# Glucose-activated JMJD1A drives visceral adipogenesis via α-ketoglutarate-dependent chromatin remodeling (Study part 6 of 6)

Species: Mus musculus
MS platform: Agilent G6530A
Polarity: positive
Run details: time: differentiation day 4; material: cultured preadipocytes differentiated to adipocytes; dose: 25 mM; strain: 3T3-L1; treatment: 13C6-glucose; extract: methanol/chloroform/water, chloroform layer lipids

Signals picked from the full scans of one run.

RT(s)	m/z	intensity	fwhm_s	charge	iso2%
870	400.286	1.7e3	107	-	-
871	750.659	4.5e3	7	1	23
874	776.676	3.7e3	6	1	28
874	779.685	1.2e3	7	1	50
875	712.646	5.1e3	6	1	11
877	738.660	2.3e4	5	1	11
878	171.148	2.1e3	34	-	-
878	187.127	1.6e3	79	-	-
881	764.677	7.1e4	5	1	9
881	767.685	6.5e3	5	1	34
881	771.700	1.8e3	6	1	87
881	770.692	1.8e3	5	-	-
883	504.511	1.7e3	5	1	7
885	790.694	1.1e5	5	1	11
885	793.701	1.7e4	5	1	30
885	797.713	3.3e3	5	1	74
885	801.725	1.9e3	5	1	60
886	795.634	3.2e3	5	1	15
886	812.652	1.4e3	7	1	29
889	752.673	7.0e3	5	1	17
891	550.592	5.6e3	5	1	7
893	784.709	2.1e3	5	-	-
893	785.716	2.1e3	5	-	-
893	786.716	1.7e3	5	-	-
893	787.722	1.6e3	5	1	56
893	778.690	2.7e4	5	1	17
893	781.701	4.5e3	5	1	57
896	816.715	2.4e3	7	-	-
897	804.709	2.4e4	5	1	18
897	740.678	5.7e3	5	1	12
897	807.717	5.3e3	6	1	47
897	811.728	2.2e3	6	1	67
897	810.730	2.2e3	7	-	-
901	766.697	8.8e4	5	1	8
901	773.711	1.6e3	5	1	70
902	171.150	2.0e3	15	-	-
905	795.719	3.1e4	6	1	33
905	799.730	7.6e3	6	1	75
905	803.743	4.0e3	6	-	-
905	805.745	2.9e3	4	-	-
905	804.735	2.5e3	5	-	-
905	807.743	1.7e3	5	1	65
906	792.711	3.5e5	6	1	11
909	754.693	1.6e3	8	1	24
910	818.731	4.3e5	5	1	14
910	821.736	8.9e4	5	1	21
910	825.749	1.3e4	6	1	76
910	829.758	5.6e3	6	1	61
911	835.770	1.3e3	5	1	46
911	846.744	2.2e3	9	-	-
915	780.708	3.5e4	5	1	13
915	784.722	2.8e3	5	1	67
915	787.727	1.7e3	7	-	-
915	788.732	1.5e3	6	-	-
915	789.735	1.3e3	7	1	72
917	868.739	1.3e3	10	1	-
919	813.747	8.7e3	6	1	67
919	806.726	1.3e5	6	1	16
919	809.736	2.0e4	5	1	57
919	817.758	3.5e3	7	-	-
922	844.741	4.1e3	9	1	-
924	768.710	2.1e4	5	1	11
924	843.773	1.2e3	7	-	-
925	832.743	3.1e4	5	1	20
925	835.751	7.0e3	6	1	42
925	839.764	2.7e3	6	1	65
928	794.726	3.6e5	6	1	10
928	800.741	6.4e3	6	-	-
929	801.744	5.6e3	6	1	76
929	808.749	1.7e3	7	-	-
929	809.757	1.6e3	5	-	-
933	837.787	1.9e3	6	-	-
933	839.792	1.2e3	7	1	54
934	820.747	7.7e5	6	1	15
934	827.762	2.1e4	6	1	77
934	831.772	9.2e3	6	-	-
934	833.778	5.6e3	5	1	57
936	894.753	1.8e3	7	1	39
938	782.722	7.1e3	6	1	17
939	846.760	2.5e5	7	1	15
939	849.769	5.0e4	7	1	21
939	853.779	5.2e3	7	1	67
939	857.788	2.0e3	7	1	65
940	870.751	1.8e3	8	1	-
940	874.773	1.4e3	11	-	-
944	808.743	1.2e5	5	1	12
944	812.754	7.6e3	6	1	66
944	815.762	4.4e3	6	1	89
944	819.774	2.3e3	7	-	-
945	896.768	2.0e3	9	1	-
950	834.760	9.7e4	6	1	16
950	837.763	1.4e4	7	1	48
950	841.776	5.2e3	7	1	69
950	872.772	2.9e3	11	-	-
952	873.775	1.8e3	11	1	-
954	803.756	1.2e3	5	-	-
955	860.772	9.0e3	6	1	26
956	796.741	9.4e4	6	1	8
956	863.782	2.7e3	9	1	46
959	834.779	3.5e3	5	1	-
960	829.775	8.7e3	7	1	-
960	831.786	6.2e3	7	1	66
961	822.761	6.1e5	7	1	12
961	837.789	2.1e3	9	1	-
966	848.776	4.3e5	7	1	15
966	855.791	8.7e3	7	1	-
966	857.801	5.7e3	7	1	55
967	863.806	1.3e3	7	-	-
972	874.790	6.8e4	7	1	15
972	877.794	1.4e4	7	1	25
973	810.754	1.7e4	6	1	14
974	881.806	1.4e3	10	1	52
975	898.785	2.3e3	7	1	-
978	836.772	4.8e4	7	1	14
978	843.789	2.1e3	7	1	71
980	924.799	1.4e3	8	1	30
984	869.808	1.2e3	8	1	57
984	865.793	3.5e3	8	1	52
984	900.798	1.3e3	15	-	-
985	862.789	1.7e4	7	1	21
986	806.756	1.2e3	9	1	-
990	888.800	1.6e3	9	1	-
991	829.782	1.7e3	8	-	-
991	830.783	1.6e3	7	-	-
991	831.788	1.4e3	7	-	-
991	833.793	1.2e3	7	1	70
992	824.774	1.4e5	7	1	8
992	832.791	1.3e3	7	-	-
997	859.814	2.1e3	8	1	62
998	850.792	2.4e5	7	1	12
1003	885.827	1.2e3	8	1	50
1004	876.807	1.0e5	7	1	14
1005	884.824	1.2e3	10	-	-
1009	904.821	2.5e3	11	-	-
1010	906.826	1.7e3	11	1	-
1011	902.817	1.1e4	8	1	-
1012	905.824	3.0e3	10	-	-
1012	838.786	2.8e3	9	1	20
1019	864.799	4.0e3	9	1	27
1021	808.773	1.8e3	8	1	25
1021	535.507	1.5e3	12	1	-
1021	537.522	1.3e3	11	1	-
1025	890.817	1.6e3	7	1	32
1027	171.150	2.0e3	5	-	-
1028	171.148	2.4e3	149	1	-
1035	852.798	1.1e4	7	1	13
1037	130.159	1.2e3	142	-	-
1040	369.351	3.5e3	20	-	-
1041	881.825	1.5e3	9	1	38
1042	878.816	1.6e4	8	1	16
1048	904.833	5.5e3	9	1	23
1063	537.522	2.7e3	13	1	13
1068	563.539	2.0e3	13	-	-
1069	836.801	1.7e3	11	1	-
1072	862.820	1.4e3	11	1	32
1098	369.351	8.1e3	15	-	-
1101	370.353	2.1e3	15	1	-
1150	364.356	1.7e3	586	-	-
1159	171.149	2.2e3	40	-	-
